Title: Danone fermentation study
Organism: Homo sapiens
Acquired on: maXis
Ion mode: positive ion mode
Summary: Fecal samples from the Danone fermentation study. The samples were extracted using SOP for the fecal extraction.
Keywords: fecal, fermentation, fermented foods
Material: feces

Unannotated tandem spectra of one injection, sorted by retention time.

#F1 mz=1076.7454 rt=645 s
strong (>30%): 1076.7356
medium (5-30%): 158.9649 226.9496 362.9275 430.9149 1053.2040 1053.7142 1054.7240
weak (<5%): 472.9189 702.8797 770.8495 1052.7227 1074.1605 1074.3123

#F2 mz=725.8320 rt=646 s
strong (>30%): 725.8308
medium (5-30%): 685.4356 686.4399
weak (<5%): 226.9504 420.8878 620.3944 706.1443 706.4822 706.8223 710.4722 723.1723 723.5052 723.8394 724.1910

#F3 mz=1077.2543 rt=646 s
strong (>30%): 226.9518 1075.7289 1077.2496
medium (5-30%): 158.9639 362.9214 430.9130 498.8943 566.9084 770.8549 838.8344 1052.7109 1074.2487 1074.7899 1075.6328

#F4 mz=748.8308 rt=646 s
strong (>30%): 226.9502 724.8130 725.4941 725.8277 726.1658
medium (5-30%): 158.9691 706.4820 725.0932 725.1570 726.5059 726.8207 745.1943 745.5099 745.8397

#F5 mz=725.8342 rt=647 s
strong (>30%): 725.8328
medium (5-30%): 685.4368
weak (<5%): 226.9492 686.4417 687.4433 705.4637 706.1367 706.4897 706.8303 723.1531 723.5002 723.9864 724.1708 724.2525

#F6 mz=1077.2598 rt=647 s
strong (>30%): 226.9515 1075.7284 1077.2517
medium (5-30%): 362.9259 430.9135 770.8344 1075.2677
weak (<5%): 158.9669 294.9395 317.2062 1047.7073 1052.7509 1053.2305 1053.7201

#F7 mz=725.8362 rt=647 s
strong (>30%): 725.8339
medium (5-30%): 685.4374 686.4435
weak (<5%): 226.9509 271.1523 305.8777 687.4425 706.1565 722.4974 723.5355 723.7685 723.8444 724.2000 724.2521

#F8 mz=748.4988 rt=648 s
strong (>30%): 725.4987 725.8326 726.1732 726.5093
medium (5-30%): 158.9644 226.9549 709.3856 724.8234 725.1628 726.8287 744.5045 744.8455 745.5123 746.5080

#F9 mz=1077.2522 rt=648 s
strong (>30%): 1075.7283 1077.2555
medium (5-30%): 158.9649 226.9516 362.9237 430.9132 1074.2545
weak (<5%): 259.1552 447.9077 498.8960 770.8459 1053.2244 1053.7332 1073.9860

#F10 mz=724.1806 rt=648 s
strong (>30%): 685.4363 686.4451
medium (5-30%): 226.9518 247.8271 267.1763 525.3559 596.3840 687.4495 705.4752 706.4745 720.5052 721.4779 722.5157 724.1732

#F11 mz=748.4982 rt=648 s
strong (>30%): 725.4990 725.8335 726.1695
medium (5-30%): 158.9648 226.9487 430.9107 724.8182 725.1570 726.5019 726.8094 744.4957 744.8404 745.4941 748.4990

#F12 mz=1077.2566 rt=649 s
strong (>30%): 1077.2552
medium (5-30%): 226.9530 362.9224 770.8604 1075.7303
weak (<5%): 158.9620 265.9636 430.9129 838.8508 913.6337 1074.2996 1074.7494 1074.8265 1075.2898

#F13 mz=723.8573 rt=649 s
strong (>30%): 226.9535 685.4368 686.4465
medium (5-30%): 447.2921 468.3116 669.5010 679.4653 687.4485 692.1025 720.4501 720.9777 721.3289 721.4147 721.5139

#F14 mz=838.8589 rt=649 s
strong (>30%): 226.9517
medium (5-30%): 158.9644 294.9387 362.9300 430.9165 498.9036 566.8897 702.8741 821.8706 836.5421
weak (<5%): 567.9002 808.0186 822.2237 835.7161

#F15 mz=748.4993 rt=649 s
strong (>30%): 725.5026 725.8341 726.1691
medium (5-30%): 226.9522 724.8215 725.0280 725.1546 726.5057 726.8367 744.4955 744.8427 745.1689 745.5090 745.8266

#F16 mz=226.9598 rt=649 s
strong (>30%): 90.9763 158.9643
weak (<5%): 83.0949

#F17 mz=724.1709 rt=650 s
strong (>30%): 685.4352 686.4425
medium (5-30%): 226.9577 271.1485 389.2557 409.2687 420.8846 670.4526 706.1575 709.9894 720.6131 721.5042 724.1741

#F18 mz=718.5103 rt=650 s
strong (>30%): 226.9528
medium (5-30%): 158.9666 175.1311 248.1656 313.2042 409.2683 438.2805 438.7930 447.9016 466.3159 467.3128 554.3594 715.5944 716.1589

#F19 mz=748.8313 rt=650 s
strong (>30%): 725.4999 725.8350 726.1700 726.5051
medium (5-30%): 226.9528 430.9084 724.8214 725.1521 726.8325 744.8418 745.1658 745.5082
weak (<5%): 709.3785 720.5358

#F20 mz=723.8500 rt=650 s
strong (>30%): 685.4407
medium (5-30%): 87.0452 226.9542 420.8888 496.8238 563.3792 619.4124 686.4352 705.7988 711.0610 720.5070 720.5626 721.5144 723.8402

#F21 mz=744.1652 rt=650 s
strong (>30%): 725.5027 725.8361 726.1683 744.1652
medium (5-30%): 226.9499 317.2124 430.9044 438.1903 719.6703 724.8216 725.1710 726.4905 740.5256 742.5305

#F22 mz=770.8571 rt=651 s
strong (>30%): 226.9520 498.9016
medium (5-30%): 158.9644 296.9893 362.9275 430.9099 566.8834 725.4963 725.8277 726.1716 744.8422 768.0285 768.8609 769.1844

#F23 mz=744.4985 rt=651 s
strong (>30%): 725.4985 725.8330 726.1684 744.5075
medium (5-30%): 150.1322 226.9508 265.9585 317.2134 472.9040 726.0650 726.5024 726.8400 741.1703 742.9948

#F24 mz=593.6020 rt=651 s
strong (>30%): 310.3102 593.5952
medium (5-30%): 82.9481 90.9781 158.9589 200.9529 226.9492 254.9944 309.3240 311.3181 323.0010 327.3331 340.3531 590.3916

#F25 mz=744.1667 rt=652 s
strong (>30%): 725.5050 725.8273 726.1659 744.1616
medium (5-30%): 150.1300 294.9407 362.9295 430.9074 724.8035 725.7471 726.4968 740.5814 742.0045 742.5186

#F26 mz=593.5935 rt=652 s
strong (>30%): 310.3080 593.5873
medium (5-30%): 132.9886 158.9646 226.9520 252.9529 309.3220 311.3132 327.3372 328.3385 388.8461 577.4484 590.0665 591.3518

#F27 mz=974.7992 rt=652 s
strong (>30%): 226.9514
medium (5-30%): 158.9618 294.9342 362.9232 430.9118 498.8969 566.8934 634.8667 702.8643 703.8589 770.8443 838.8364
weak (<5%): 258.1634 428.0478

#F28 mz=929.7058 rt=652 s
strong (>30%): 226.9522 615.5806 616.5789
medium (5-30%): 216.9255 337.1038 362.9297 363.9195 430.9152 587.5496 617.5780 725.5034 866.6669 926.7552 927.5047

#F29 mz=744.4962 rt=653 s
strong (>30%): 725.4966 725.8312 726.1644 744.4978
medium (5-30%): 200.9503 226.9527 430.9059 540.8816 724.8063 726.4992 726.8270 741.6059 742.6256
weak (<5%): 740.6002

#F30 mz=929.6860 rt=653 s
strong (>30%): 226.9496 615.5758 616.5836
medium (5-30%): 227.9532 252.8852 287.0169 430.9124 456.8365 587.5493 617.5887 692.8299 882.4086 908.6397 928.1649

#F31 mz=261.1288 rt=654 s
strong (>30%): 261.1292
weak (<5%): 90.9754 91.9760 120.0873 135.1153 171.0903 206.1203 214.9889 218.1015 218.8026 220.1778

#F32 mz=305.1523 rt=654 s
strong (>30%): 305.1559
medium (5-30%): 133.9286 212.2300
weak (<5%): 85.1008 91.0547 213.2389 236.8846 243.1313 303.1389

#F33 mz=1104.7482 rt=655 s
strong (>30%): 226.9528 1104.7439
medium (5-30%): 158.9617 362.9236 380.9322 422.8769 430.9107 553.3748 702.8523 770.8354 838.8440 1076.7400 1077.2461 1083.2554

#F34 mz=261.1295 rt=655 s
strong (>30%): 261.1294
weak (<5%): 92.9784 101.0710 150.0596 158.9642 189.0892 205.1011 245.1502 259.0952

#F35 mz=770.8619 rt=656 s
strong (>30%): 158.9629 226.9511
medium (5-30%): 362.9247 430.9145 498.8970 566.8892 634.8724 725.5051 725.8378 726.1661 744.4939 744.8325 745.1528 769.1844

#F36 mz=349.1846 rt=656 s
strong (>30%): 349.1821
medium (5-30%): 102.9674 218.9290 291.2003 347.1626
weak (<5%): 236.9068 347.1969 347.3528

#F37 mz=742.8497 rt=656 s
strong (>30%): 226.9526 725.5015 725.8351
medium (5-30%): 87.0429 158.9602 200.9501 265.9567 317.2088 362.9251 698.6561 726.1649 739.6118 740.5042 740.6110

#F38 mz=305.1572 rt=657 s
strong (>30%): 305.1547
weak (<5%): 80.0486 212.2368 218.9125 230.0624 303.1515 303.2064

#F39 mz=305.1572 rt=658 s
strong (>30%): 305.1579
medium (5-30%): 91.0555 212.2373
weak (<5%): 213.2017 238.1349 248.2088 303.0983 303.1303

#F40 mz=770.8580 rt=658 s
strong (>30%): 226.9510
medium (5-30%): 158.9641 362.9273 430.9109 498.9040 566.8901 634.8715 725.8380 726.1682 744.1620 744.5062 744.8338 745.1766 745.4928

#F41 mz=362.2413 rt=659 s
strong (>30%): 90.9768 158.9633 226.9516 362.2406
weak (<5%): 91.0533 160.9655 161.0652 163.0787 227.9550 243.1010 294.9573 325.0730 360.1771

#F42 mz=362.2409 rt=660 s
strong (>30%): 90.9767 226.9516 362.2422
medium (5-30%): 158.9637
weak (<5%): 91.0531 91.9821 102.0627 163.0744 165.1904 333.0821 360.1219 360.2067 360.3718

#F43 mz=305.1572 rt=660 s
strong (>30%): 305.1563
weak (<5%): 91.0508 104.0072 212.2321 218.9054 278.0298 301.7893 303.0600 303.1452 303.1893

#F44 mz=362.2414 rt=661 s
strong (>30%): 362.2405
medium (5-30%): 90.9773 158.9637 226.9504
weak (<5%): 91.9802 108.9860 163.0760 196.1451 269.3020 360.1927 360.3529

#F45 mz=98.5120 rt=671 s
strong (>30%): 87.0046 96.0100
medium (5-30%): 86.0075 90.9460 95.0133 97.0107
weak (<5%): 82.9924 87.0706 91.9510

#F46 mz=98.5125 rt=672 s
strong (>30%): 87.0047 96.0089
medium (5-30%): 78.0003 97.0082
weak (<5%): 87.0910 89.0013 91.9459

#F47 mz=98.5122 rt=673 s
strong (>30%): 87.0040 96.0091
medium (5-30%): 89.0045 95.0130 97.0082
weak (<5%): 78.9981 87.0265 87.0844 88.0040 90.9478

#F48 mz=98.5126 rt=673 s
strong (>30%): 87.0038 96.0100
medium (5-30%): 78.0015 86.0047 90.9439 97.0071
weak (<5%): 80.9736 86.9790 87.0350 89.9610

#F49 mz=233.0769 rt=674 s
strong (>30%): 105.0321 155.9755 170.9137 211.9393
medium (5-30%): 85.1000 152.9037 171.9189 176.9527 187.9196 189.9934 193.9118 197.0098 210.9378 219.0325

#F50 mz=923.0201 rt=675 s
strong (>30%): 677.9761 789.9868 923.0148
medium (5-30%): 175.9869 245.9366 247.9307 319.9363 321.9284 433.9423 453.9472 543.9702 565.9649 657.9706 790.9921

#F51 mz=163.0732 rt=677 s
strong (>30%): 163.0760
medium (5-30%): 77.0375 105.0336 114.9558 117.9796 123.0804 131.9769 139.9724 140.0271 141.9654 158.9619 159.9650

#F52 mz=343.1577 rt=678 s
strong (>30%): 105.0335 163.0733
medium (5-30%): 106.0390 127.9778 149.0607 164.0786 223.1164 269.9017 272.0320 274.8792 284.8697 286.9437 309.8855 317.2081

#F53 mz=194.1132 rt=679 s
strong (>30%): 170.9138 188.9258 194.1162
medium (5-30%): 135.0471 152.8894 154.9908 160.9886 161.0830 169.9535 170.0439 170.9721 180.9098 182.9275 190.9877

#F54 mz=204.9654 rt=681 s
strong (>30%): 105.0333
medium (5-30%): 95.0477 114.9715 150.0195 150.9817 165.1156 168.9883 172.0923 181.9751 187.0360 199.0068 200.9783 201.9385 204.9650

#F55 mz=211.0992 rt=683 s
strong (>30%): 105.0308 149.0603
medium (5-30%): 105.0680 125.1003 130.0875 151.9442 152.9053 170.9134 175.9174 177.9758 187.9483 193.9248 205.9236 211.0990

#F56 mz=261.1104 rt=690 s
strong (>30%): 261.1096
medium (5-30%): 134.9944 139.0799 149.9810 155.9700 162.9392 168.9282 179.0150 190.9606 220.8861 226.9214 238.8738 238.9197 240.9867

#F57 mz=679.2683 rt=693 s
strong (>30%): 337.1023 365.1342
medium (5-30%): 339.1190 340.8223 365.0869 366.1417 366.7868 369.0143 491.2492 511.1868 521.8409 555.6213 604.3709 618.8635

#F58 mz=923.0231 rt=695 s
strong (>30%): 677.9744 789.9905 923.0132
medium (5-30%): 245.9347 247.9327 319.9335 321.9321 341.9326 431.9452 433.9438 453.9491 565.9650 678.9822 790.9891

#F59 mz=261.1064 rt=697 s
strong (>30%): 261.1092
medium (5-30%): 155.9771 163.0724 170.0353 178.9093 221.9144 234.0399 234.8750 247.9250 254.9780 255.8930

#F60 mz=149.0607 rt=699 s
strong (>30%): 149.0597
medium (5-30%): 105.0322
weak (<5%): 97.0082 135.1038 138.0608 146.9805

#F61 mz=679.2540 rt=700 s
strong (>30%): 337.1008 365.1377
medium (5-30%): 334.1057 338.1119 347.2362 365.0931 366.1387 407.0181 409.7548
weak (<5%): 105.0334 282.8901 339.1056 365.7676 578.9897

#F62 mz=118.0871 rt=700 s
strong (>30%): 118.0870
medium (5-30%): 76.9327 85.0077 113.0271 113.9700

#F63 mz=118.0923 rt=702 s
strong (>30%): 75.9306 76.9370 99.9507 105.9513

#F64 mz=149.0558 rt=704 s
strong (>30%): 149.0596
medium (5-30%): 105.0342 135.1035
weak (<5%): 78.9984 104.8961 121.9596 131.0707 134.0354 134.0928 136.0221 146.0569

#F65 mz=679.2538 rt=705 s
strong (>30%): 337.1033 365.1370
medium (5-30%): 302.0061 337.0572 338.1100 339.9477 366.1111 367.1444 420.9883 481.0049 529.9099 585.9957 593.9803 662.3673

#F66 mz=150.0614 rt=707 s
strong (>30%): 105.0365 135.1047 150.0614
medium (5-30%): 95.0432 130.9685 131.9333 132.0012

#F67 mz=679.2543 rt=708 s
strong (>30%): 337.1078 365.1348
medium (5-30%): 338.1047 366.1272 491.8365 516.2037 541.7667
weak (<5%): 163.0750 243.0962 424.8478 531.5085 532.7880 545.4659 597.9500

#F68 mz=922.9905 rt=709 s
strong (>30%): 677.9796 789.9919
medium (5-30%): 229.9184 247.9311 250.9118 321.9287 339.9379 341.9357 433.9474 453.9479 565.9613 566.9627 678.9729 790.9974

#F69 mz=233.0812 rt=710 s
strong (>30%): 233.0775
medium (5-30%): 197.0130 208.9307
weak (<5%): 152.9076 168.0248 170.9103 178.9604 184.9321 188.9249 196.8997 216.0351 216.9266 217.1097

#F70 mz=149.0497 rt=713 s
strong (>30%): 105.0326
medium (5-30%): 74.9302 77.0398 106.0372 128.9624 132.0044 133.8727 134.1797 135.1034

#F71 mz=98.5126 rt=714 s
strong (>30%): 87.0057 96.0091
medium (5-30%): 80.0505

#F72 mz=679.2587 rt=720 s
strong (>30%): 337.1041 365.1363
medium (5-30%): 243.0936 338.1078 352.9374 366.1406 367.1400 386.8041 445.1463 492.7314 596.3720
weak (<5%): 339.1121 365.0416 398.8167

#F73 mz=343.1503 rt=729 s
strong (>30%): 163.0759
medium (5-30%): 105.0334 164.0808
weak (<5%): 163.1132 273.8917 292.8789

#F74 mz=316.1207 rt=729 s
strong (>30%): 149.0596
medium (5-30%): 105.0331 150.0628

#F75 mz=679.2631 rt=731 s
strong (>30%): 337.1077 365.1350
medium (5-30%): 338.1055 366.1393 564.2262
weak (<5%): 220.0977 307.6901 339.1022 366.0934 369.8190 412.7921 544.8638 598.2592 661.5413

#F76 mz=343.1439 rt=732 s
strong (>30%): 163.0747
medium (5-30%): 105.0340 149.0617 164.0790 340.9883
weak (<5%): 163.0098 205.0179 273.0872 276.8142 282.8847 289.8810 298.9109 333.1695 336.8792

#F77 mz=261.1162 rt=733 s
strong (>30%): 209.0991 215.1140 216.9597 246.8741 251.0839

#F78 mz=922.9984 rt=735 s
strong (>30%): 677.9770 789.9918 923.0121
medium (5-30%): 229.9205 247.9334 299.9257 320.9190 321.9306 341.9365 433.9447 453.9506 545.9540 565.9684 790.9999

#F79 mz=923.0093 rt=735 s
strong (>30%): 677.9786 789.9898 923.0140
medium (5-30%): 229.9222 247.9338 250.9152 319.9336 321.9285 341.9412 342.9181 451.9508 453.9472 565.9634 678.9680

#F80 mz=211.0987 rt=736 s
strong (>30%): 105.0345 149.0591
medium (5-30%): 97.1043 99.0445 106.0355 113.9710 150.0608 156.9752 165.1440 169.9185 170.9096 187.9973 188.9191 206.9262

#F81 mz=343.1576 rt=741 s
strong (>30%): 105.0334 163.0762
medium (5-30%): 164.0771 336.0234 341.2696
weak (<5%): 105.0033 115.9610 134.9706 187.1463 195.0125 214.9407 307.0420 317.8553 341.0502

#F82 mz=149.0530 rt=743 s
strong (>30%): 105.0341
medium (5-30%): 88.0798 95.0512 96.0577 106.0392 132.0029 135.1052
weak (<5%): 144.9718

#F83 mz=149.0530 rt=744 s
strong (>30%): 105.0341 135.1034
medium (5-30%): 95.0434 96.0501 104.0295 106.9597 108.9855 120.9546 122.0189 131.9299

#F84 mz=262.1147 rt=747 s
strong (>30%): 125.0948 142.9438 150.9907 166.9906 182.9929 200.0599 219.9276 235.8640 235.9294 237.9108 262.1125

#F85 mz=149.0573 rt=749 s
strong (>30%): 149.0590
medium (5-30%): 105.0343
weak (<5%): 106.0454 108.9578 122.0159 131.0491 136.1068

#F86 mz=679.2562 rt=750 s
strong (>30%): 337.1057 365.1336
medium (5-30%): 243.3055 313.0621 366.1419 577.3972
weak (<5%): 338.1105 405.0192 482.9105 522.9828 540.6273 548.4594 588.2968 621.9650

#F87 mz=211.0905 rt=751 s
strong (>30%): 105.0322 149.0590
medium (5-30%): 106.0384 149.0247 150.0612 204.9695
weak (<5%): 113.9579 123.0439 143.9927 162.0025 170.9647 179.0005 200.0451

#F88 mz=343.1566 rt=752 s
strong (>30%): 105.0318 163.0756
medium (5-30%): 162.8279 164.0768 272.0405 272.8943 331.2425
weak (<5%): 140.9873 204.9674 287.8928 291.0472 293.9505 330.9042 339.0931

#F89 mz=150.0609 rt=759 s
strong (>30%): 77.0389 105.0341 135.1044
medium (5-30%): 80.9881 98.9546 106.0341 132.0053 134.0978

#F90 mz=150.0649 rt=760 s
strong (>30%): 105.0330 150.0653
medium (5-30%): 77.0369 95.0414 105.0108 106.0342 109.0628 122.0222 134.0938 135.1034

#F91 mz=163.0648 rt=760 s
strong (>30%): 105.0347 139.9856
medium (5-30%): 91.0310 94.9044 116.9631 117.9762
